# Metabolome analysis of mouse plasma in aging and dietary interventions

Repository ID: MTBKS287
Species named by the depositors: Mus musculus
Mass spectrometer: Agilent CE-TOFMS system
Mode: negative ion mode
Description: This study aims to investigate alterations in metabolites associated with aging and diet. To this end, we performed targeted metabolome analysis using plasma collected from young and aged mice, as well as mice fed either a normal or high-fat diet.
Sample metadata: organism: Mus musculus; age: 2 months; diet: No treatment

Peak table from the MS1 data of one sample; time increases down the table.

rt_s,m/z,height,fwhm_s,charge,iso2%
41,106.021,2.3e3,34,-,-
41,92.549,1.7e3,13,-,-
41,61.528,1.6e3,6,-,-
43,60.090,9.8e3,4,-,-
43,60.556,3.6e3,5,-,-
43,118.770,1.7e3,9,-,-
43,118.909,1.6e3,5,-,-
43,58.822,4.2e3,5,-,-
44,92.315,3.0e3,4,-,-
44,60.946,2.4e3,9,-,-
45,86.004,1.6e3,13,-,-
46,58.724,4.0e3,7,-,-
47,60.343,4.9e3,5,-,-
47,120.398,4.4e3,6,-,-
47,59.609,1.5e4,6,-,-
47,119.843,8.3e3,3,-,-
47,294.976,2.3e3,15,-,-
47,92.494,1.9e3,7,-,-
48,92.148,1.0e4,5,-,-
48,92.343,3.0e3,7,-,-
48,121.395,2.0e3,5,-,-
49,62.029,2.6e3,5,-,-
49,92.577,1.6e3,3,-,-
49,60.710,3.2e3,7,-,-
49,121.139,2.8e3,4,-,-
49,118.605,1.7e3,7,-,-
49,121.742,1.5e3,6,-,-
50,60.090,1.0e4,5,-,-
50,120.679,3.1e3,5,-,-
50,121.171,2.6e3,6,-,-
50,60.928,2.5e3,7,-,-
50,92.516,1.8e3,5,-,-
50,61.592,1.6e3,8,-,-
50,62.068,1.5e3,9,-,-
51,59.897,8.0e3,9,-,-
53,61.128,2.6e3,8,-,-
53,118.929,1.8e3,4,-,-
53,155.001,1.5e3,9,-,-
54,92.144,1.1e4,5,-,-
54,60.122,8.8e3,5,-,-
54,59.955,7.4e3,5,-,-
54,92.192,4.9e3,53,-,-
55,120.212,6.2e3,5,-,-
55,60.547,3.9e3,7,-,-
55,60.810,2.9e3,9,-,-
55,118.188,2.1e3,5,-,-
56,59.919,7.5e3,5,-,-
56,120.621,3.4e3,6,-,-
56,118.503,2.0e3,5,-,-
57,59.980,1.5e4,7,-,-
57,144.992,3.2e3,33,-,-
57,60.782,2.9e3,5,-,-
57,103.006,2.3e3,83,-,-
57,61.405,1.9e3,7,-,-
58,60.149,7.0e3,7,-,-
58,58.733,4.1e3,6,-,-
58,86.004,1.6e3,10,-,-
58,96.970,1.6e3,4,-,-
59,120.174,7.7e3,5,-,-
59,60.208,6.7e3,9,-,-
59,58.848,4.1e3,5,-,-
59,91.035,1.8e3,5,-,-
59,155.006,1.7e3,11,-,-
59,118.377,2.0e3,5,-,-
60,144.997,2.7e3,8,-,-
60,118.212,2.0e3,4,-,-
60,121.632,1.7e3,5,-,-
63,59.906,8.1e3,4,-,-
63,120.998,2.4e3,5,-,-
63,62.029,2.4e3,7,-,-
63,61.291,2.1e3,8,-,-
64,60.837,2.8e3,8,-,-
64,118.923,1.8e3,5,-,-
65,58.706,4.2e3,6,-,-
65,61.210,2.4e3,7,-,-
65,61.757,1.5e3,5,-,-
65,60.955,2.5e3,5,-,-
65,118.351,1.9e3,6,-,-
66,60.397,4.5e3,4,-,-
66,118.884,1.7e3,9,-,-
67,120.174,7.6e3,7,-,-
67,106.020,2.0e3,10,-,-
67,61.483,1.8e3,7,-,-
68,60.204,6.3e3,9,-,-
68,61.624,1.6e3,7,-,-
68,121.626,1.6e3,7,-,-
68,86.002,1.5e3,26,-,-
69,120.870,2.6e3,8,-,-
69,121.171,2.4e3,5,-,-
69,59.780,1.0e4,7,-,-
70,60.298,5.4e3,6,-,-
70,61.665,1.7e3,8,-,-
70,94.992,1.7e3,7,-,-
71,92.214,4.1e3,11,-,-
71,118.200,2.1e3,4,-,-
71,682.021,1.6e3,33,-,-
71,61.647,1.6e3,7,-,-
73,59.984,1.4e4,19,-,-
74,61.114,2.8e3,5,-,-
74,118.693,1.8e3,5,-,-
